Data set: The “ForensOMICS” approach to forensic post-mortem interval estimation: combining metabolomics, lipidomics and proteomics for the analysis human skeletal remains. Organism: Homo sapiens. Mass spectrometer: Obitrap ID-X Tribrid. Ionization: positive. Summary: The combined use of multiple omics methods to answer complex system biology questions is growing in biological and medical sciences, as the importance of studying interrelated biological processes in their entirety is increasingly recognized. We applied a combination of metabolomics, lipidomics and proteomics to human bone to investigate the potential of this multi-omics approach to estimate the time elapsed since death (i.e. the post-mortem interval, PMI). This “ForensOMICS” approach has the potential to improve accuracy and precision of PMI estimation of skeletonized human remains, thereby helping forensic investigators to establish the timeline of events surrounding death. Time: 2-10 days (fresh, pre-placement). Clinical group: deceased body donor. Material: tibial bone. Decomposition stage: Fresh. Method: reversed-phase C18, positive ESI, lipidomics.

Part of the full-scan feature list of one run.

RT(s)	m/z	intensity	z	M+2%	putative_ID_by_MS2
862	857.6025	5.6e6	2	-
862	992.7492	5.6e6	1	-
862	1080.8023	5.5e6	1	-
862	948.7227	5.5e6	1	-
862	1036.7757	5.5e6	1	-
862	834.6185	5.4e6	1	-
862	799.5606	5.3e6	2	-
862	540.4497	5.3e6	1	-
862	1168.8551	5.1e6	1	-
862	777.5471	5.0e6	2	-
862	912.7672	4.9e6	1	-
862	776.5761	4.6e6	-	-
862	813.6872	4.3e6	1	-	SM 42:2;O2, C47H93N2O6P [M+H]+
862	601.4422	4.2e6	-	-
862	645.9702	4.0e6	2	-
862	879.6149	4.0e6	2	-
862	628.5023	4.0e6	1	-
862	821.5733	4.0e6	2	-
862	904.6969	3.9e6	1	-
862	901.6287	3.8e6	2	-
862	1096.7974	3.6e6	1	-
862	937.7491	3.6e6	1	-
862	964.7180	3.4e6	1	-
862	820.6023	3.3e6	-	-
862	1052.7709	3.3e6	1	-
862	878.6443	3.3e6	-	-
862	843.5870	3.3e6	2	-
862	672.5287	3.2e6	1	-
862	772.6178	3.0e6	-	-
862	877.7299	3.0e6	-	-
862	853.7303	3.0e6	1	-
862	1140.8240	3.0e6	1	-
868	874.7874	1.6e7	1	-
868	876.8016	1.1e7	1	19	TG 52:2, C55H102O6 [M+NH4]+
868	900.8029	1.1e7	1	-
868	902.8175	9.4e6	1	-
868	872.7723	8.5e6	1	-
868	848.7713	7.2e6	1	-	TG 50:2, C53H98O6 [M+NH4]+
868	898.7877	6.1e6	1	-	C55H105NNaO6+
868	932.7922	5.9e6	1	-
868	906.7753	4.7e6	1	-	C55H104NO8+
868	846.7563	4.6e6	1	-	TG 50:3, C53H96O6 [M+NH4]+
868	930.7774	4.2e6	1	-
868	904.7610	3.1e6	1	-
868	815.7017	4.7e6	1	-	C47H95N2O6P [M+H]+
890	526.4339	1.4e7	1	5
890	570.4601	1.4e7	1	6
890	614.4865	1.2e7	1	8
890	482.4078	1.2e7	1	5
890	658.5132	9.9e6	1	8
890	512.4183	8.8e6	1	6
890	556.4443	8.5e6	1	5
890	702.5395	7.5e6	1	8
890	600.4710	7.3e6	1	7
890	438.3813	7.1e6	1	4
890	468.3920	7.0e6	1	-
890	644.4974	5.7e6	1	9
890	874.7881	5.5e6	1	-
890	746.5660	5.2e6	1	8
890	688.5237	4.2e6	1	-
890	424.3658	4.0e6	1	-
890	900.8039	3.8e6	1	-
890	876.8023	3.7e6	1	17	TG 52:2, C55H102O6 [M+NH4]+
890	540.4496	3.6e6	1	-
890	790.5917	3.2e6	1	-
890	584.4758	3.2e6	1	-
890	902.8183	3.2e6	1	-	TG 54:3, C57H104O6 [M+NH4]+
890	872.7731	3.1e6	1	-
890	496.4235	3.0e6	1	-
